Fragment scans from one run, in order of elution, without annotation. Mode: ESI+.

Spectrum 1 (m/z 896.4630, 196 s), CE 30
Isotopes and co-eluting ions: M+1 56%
99.0805	37
153.0915	37
155.1064	112
184.0731	269
225.1119	999
226.1155	33
395.2061	309
396.2132	24
467.2305	40
637.3201	43
713.4418	89
837.4441	22

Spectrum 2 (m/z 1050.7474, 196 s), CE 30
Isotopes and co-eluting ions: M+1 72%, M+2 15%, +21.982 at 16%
184.0731	999
258.1093	31
504.3449	91
511.3901	80
522.3548	514
523.3601	59
529.3992	533
530.4013	41
1050.7426	21

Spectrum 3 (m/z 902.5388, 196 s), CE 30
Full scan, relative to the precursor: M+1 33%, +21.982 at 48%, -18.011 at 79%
104.1068	22
124.9997	23
184.0731	999
185.0764	30

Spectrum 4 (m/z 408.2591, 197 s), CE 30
97.0644	999
237.8899	677
287.7796	648

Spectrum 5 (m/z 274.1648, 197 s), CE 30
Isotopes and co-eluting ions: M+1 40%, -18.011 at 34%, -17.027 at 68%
113.0594	999
168.8049	537
193.1229	671
193.9783	603
211.1330	684
221.1160	689
239.1273	576

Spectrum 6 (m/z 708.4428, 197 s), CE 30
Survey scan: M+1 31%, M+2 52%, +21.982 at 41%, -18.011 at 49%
184.0731	999
658.4105	42

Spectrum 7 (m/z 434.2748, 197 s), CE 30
88.1117	865
120.0252	999
120.9686	682
152.0231	738
158.0720	795
406.9934	868

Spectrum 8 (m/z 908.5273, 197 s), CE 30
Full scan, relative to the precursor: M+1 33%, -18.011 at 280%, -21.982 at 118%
104.1072	35
184.0522	38
184.0732	999
185.0766	33
725.4610	74
849.4583	26

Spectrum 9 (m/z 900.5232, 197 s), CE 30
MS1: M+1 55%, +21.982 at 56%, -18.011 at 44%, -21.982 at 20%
104.1068	25
125.0003	22
184.0732	999
225.1114	22
717.4583	32

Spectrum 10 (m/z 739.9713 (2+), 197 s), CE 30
176.1471	106
184.0727	999
336.8356	84
739.9739	274
957.0713	106
1304.3541	96

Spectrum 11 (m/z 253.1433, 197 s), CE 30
55.3252	999
59.2763	982
88.5491	892
90.0767	861
169.6504	972
193.4970	947
219.8388	972
246.6971	956

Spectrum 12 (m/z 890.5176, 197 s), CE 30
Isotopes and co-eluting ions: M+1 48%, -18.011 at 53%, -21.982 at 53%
104.1067	25
124.9993	27
184.0731	999
185.0768	26
707.4459	21

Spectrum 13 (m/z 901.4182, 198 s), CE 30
104.1063	23
115.1373	22
184.0522	45
184.0732	999
185.0772	54
202.9659	20
225.1126	22
901.4155	426

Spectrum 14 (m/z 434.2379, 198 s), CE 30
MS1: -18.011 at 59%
88.1117	999
99.0435	483
246.8144	470
363.9169	517

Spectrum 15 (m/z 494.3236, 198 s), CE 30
60.0403	565
76.9097	596
97.0650	502
209.1956	537
272.7980	446
339.2903	999
421.9714	494

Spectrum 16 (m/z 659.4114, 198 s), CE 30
89.0595	31
133.0858	41
184.0520	34
184.0731	999
185.0766	147

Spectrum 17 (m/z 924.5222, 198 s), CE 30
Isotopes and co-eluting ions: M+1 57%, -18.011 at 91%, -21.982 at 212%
125.0000	27
184.0523	49
184.0731	999
185.0777	38
227.1215	20
272.0576	21
297.1400	20
608.4080	25
694.2474	23
741.4561	25

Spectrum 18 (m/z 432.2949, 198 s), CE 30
54.2450	287
65.5428	378
75.2776	330
88.1120	999
95.4737	295
152.3742	375
386.6386	272
392.4249	282
408.2378	308

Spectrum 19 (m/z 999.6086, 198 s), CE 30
104.1067	971
138.9139	566
184.0735	790
216.1227	999
298.2004	517
300.7674	499
457.1385	580
492.3215	672
999.5947	892

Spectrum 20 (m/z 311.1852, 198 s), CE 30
69.0697	708
97.0654	851
101.0591	699
109.1012	693
137.1324	999
205.8694	725
249.9088	812

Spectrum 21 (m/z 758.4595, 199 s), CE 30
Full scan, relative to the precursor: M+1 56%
86.0964	46
184.0732	999
185.0766	22
758.4627	42

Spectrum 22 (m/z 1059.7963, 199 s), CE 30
184.0732	999
185.0762	166
487.8851	91
494.1053	82
511.3958	90
529.4016	353
530.4044	619
531.4064	315

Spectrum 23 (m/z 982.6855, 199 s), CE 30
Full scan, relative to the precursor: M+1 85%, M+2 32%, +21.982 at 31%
104.1072	562
184.0730	999
354.1366	130
529.4008	479

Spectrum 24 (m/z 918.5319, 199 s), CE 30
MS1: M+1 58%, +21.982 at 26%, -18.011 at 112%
184.0731	999
185.0770	36

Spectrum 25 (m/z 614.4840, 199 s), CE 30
89.0597	999
133.0860	935
184.0731	416
223.7489	227

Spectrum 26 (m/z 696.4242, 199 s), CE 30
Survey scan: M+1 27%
86.0964	63
184.0523	40
184.0731	999
324.8960	24
696.4200	45

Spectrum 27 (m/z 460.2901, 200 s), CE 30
88.1121	803
99.0440	683
119.0852	999
168.8897	519

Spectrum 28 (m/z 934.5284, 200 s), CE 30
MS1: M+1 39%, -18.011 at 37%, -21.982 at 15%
124.9994	29
184.0522	39
184.0731	999

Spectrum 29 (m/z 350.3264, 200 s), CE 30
57.0698	351
71.0854	542
81.9237	270
85.1014	350
89.0596	674
151.0965	999
184.0731	452
256.8587	304

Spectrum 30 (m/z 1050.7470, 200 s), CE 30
184.0727	999
522.3552	298
563.4841	200
610.2437	229

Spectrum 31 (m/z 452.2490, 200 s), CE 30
85.0283	999
85.8642	324
89.0595	413
133.0858	585
239.1510	384
440.0738	319

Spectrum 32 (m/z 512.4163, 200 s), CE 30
58.0064	347
89.0595	843
129.0381	353
133.0856	695
143.1050	392
184.0742	999
270.9331	364

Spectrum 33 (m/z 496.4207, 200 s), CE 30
84.0806	403
88.1115	443
89.0594	920
104.1067	479
133.0862	999
184.0740	816
467.4189	345

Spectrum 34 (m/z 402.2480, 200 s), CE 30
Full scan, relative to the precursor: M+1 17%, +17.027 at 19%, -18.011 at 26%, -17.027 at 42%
52.9823	383
60.9860	339
72.0067	367
88.1119	999
100.1122	348
119.9310	362
184.0737	592
283.2635	735
382.2419	382

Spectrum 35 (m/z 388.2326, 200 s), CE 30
51.5198	365
54.5891	353
59.0605	381
88.1121	999
97.8509	368
125.4489	376
161.7867	347
184.0741	873

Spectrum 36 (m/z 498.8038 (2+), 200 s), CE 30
119.8560	209
123.1170	690
202.1086	294
209.0556	176
216.1232	992
284.6852	928
285.1817	363
303.5179	166
391.7416	999
392.2431	426
498.8036	419
699.3831	202
717.5474	185
769.3506	178

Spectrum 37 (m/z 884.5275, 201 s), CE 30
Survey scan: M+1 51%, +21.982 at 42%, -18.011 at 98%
104.1070	22
184.0731	999
884.5352	31

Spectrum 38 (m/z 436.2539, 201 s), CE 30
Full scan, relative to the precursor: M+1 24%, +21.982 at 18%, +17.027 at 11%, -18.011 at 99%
97.0994	919
99.0445	999
119.9037	885
403.1343	960

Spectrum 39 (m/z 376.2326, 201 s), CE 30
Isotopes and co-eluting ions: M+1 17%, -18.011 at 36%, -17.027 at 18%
56.9910	530
59.0601	572
97.0648	957
99.0440	999
99.0796	586
115.0753	482
121.1017	554
123.1161	463
184.0730	704

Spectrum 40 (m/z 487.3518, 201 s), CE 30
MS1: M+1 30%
62.0600	112
124.8413	55
346.3330	999

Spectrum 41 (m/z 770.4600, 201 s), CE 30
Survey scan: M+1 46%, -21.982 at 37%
86.0964	33
184.0731	999
499.6088	23
565.8067	25
770.4651	60

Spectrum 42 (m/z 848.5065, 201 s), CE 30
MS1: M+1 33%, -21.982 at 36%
184.0731	999
185.0766	22

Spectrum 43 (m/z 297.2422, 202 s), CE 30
65.9131	981
105.9732	763
123.1172	904
141.9348	999

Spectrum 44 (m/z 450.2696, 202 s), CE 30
53.9847	581
88.1119	999
97.0646	785
192.9781	566
366.2009	558
399.2627	620

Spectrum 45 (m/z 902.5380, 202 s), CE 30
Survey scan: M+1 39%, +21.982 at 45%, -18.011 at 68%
104.1071	20
184.0731	999
185.0774	30

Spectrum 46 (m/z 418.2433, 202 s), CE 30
59.0600	838
74.0963	913
88.1121	999
333.1631	756
340.2917	881

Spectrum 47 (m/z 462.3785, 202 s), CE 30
93.2429	628
101.0594	858
102.1275	999
108.5193	602
123.0804	926
219.2902	765

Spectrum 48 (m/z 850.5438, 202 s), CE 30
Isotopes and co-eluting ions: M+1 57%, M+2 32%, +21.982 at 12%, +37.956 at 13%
123.1166	37
166.1582	49
184.0731	999
185.0771	34
202.1068	33
284.1861	54
285.1817	74
485.2866	45
567.3661	64
768.4638	222
850.5405	447

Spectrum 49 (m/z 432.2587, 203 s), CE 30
88.1119	999
97.0647	361
119.0854	378
141.7207	267
160.7545	221
310.4262	240

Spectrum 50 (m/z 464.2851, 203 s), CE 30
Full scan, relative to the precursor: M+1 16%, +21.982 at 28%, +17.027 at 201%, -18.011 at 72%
59.0184	594
88.1123	999
99.0440	625
123.0798	565
129.0091	630
130.0901	639
398.4568	597

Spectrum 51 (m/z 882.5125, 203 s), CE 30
99.9647	21
100.8865	26
102.0910	202
104.1068	27
123.1169	40
125.0002	29
166.1582	36
184.0731	999
184.1697	44
202.1078	66
249.9007	22
300.7212	26
378.0669	22
385.2696	35
477.1750	23
545.0006	26
699.4478	32
878.5258	23

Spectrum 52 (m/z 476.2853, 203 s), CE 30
59.0603	947
60.0809	440
88.1120	999
99.0437	515
192.9363	399
346.2331	480
466.1589	466

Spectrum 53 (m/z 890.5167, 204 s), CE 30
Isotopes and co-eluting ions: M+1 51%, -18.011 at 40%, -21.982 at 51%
124.9996	23
184.0731	999

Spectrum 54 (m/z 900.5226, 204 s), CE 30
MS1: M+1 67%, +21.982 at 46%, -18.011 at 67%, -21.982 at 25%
104.1066	25
184.0732	999
185.0766	28

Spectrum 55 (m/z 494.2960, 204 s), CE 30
58.0647	769
74.0962	661
86.9348	634
123.1167	999
202.1096	672
339.2855	744
363.0331	741
429.0313	619

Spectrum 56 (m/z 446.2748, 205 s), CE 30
59.1384	445
88.1120	999
102.1273	662
141.5925	503
187.4054	436

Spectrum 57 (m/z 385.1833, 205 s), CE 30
88.1119	939
97.0646	999
109.0647	776
237.1130	719
264.8160	540
367.1152	544

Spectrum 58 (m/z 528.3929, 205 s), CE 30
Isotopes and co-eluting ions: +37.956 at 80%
59.0603	27
86.0962	49
88.1123	24
104.1067	678
184.0520	39
184.0731	999
258.1088	26
346.3347	25
511.3874	91
528.3922	50

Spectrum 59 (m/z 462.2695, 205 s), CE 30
82.0308	459
88.1120	999
99.0443	677
115.9147	434
445.8972	430

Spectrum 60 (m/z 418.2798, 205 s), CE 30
74.0962	619
88.1119	999
101.0597	570
105.9755	505
111.0797	554
115.0748	635
248.2428	588
340.2928	946

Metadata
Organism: Caenorhabditis elegans
Mass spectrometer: Thermo Orbitrap ID-X Tribrid
Material: whole worms (day 1 adults)
Time: day 1 adult
Method: positive mode lipidomics, C18
Medium: NGM plates with OP50, 51 mM NaCl
Genotype: wild type
This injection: sample source: C.Elegans tissue
Data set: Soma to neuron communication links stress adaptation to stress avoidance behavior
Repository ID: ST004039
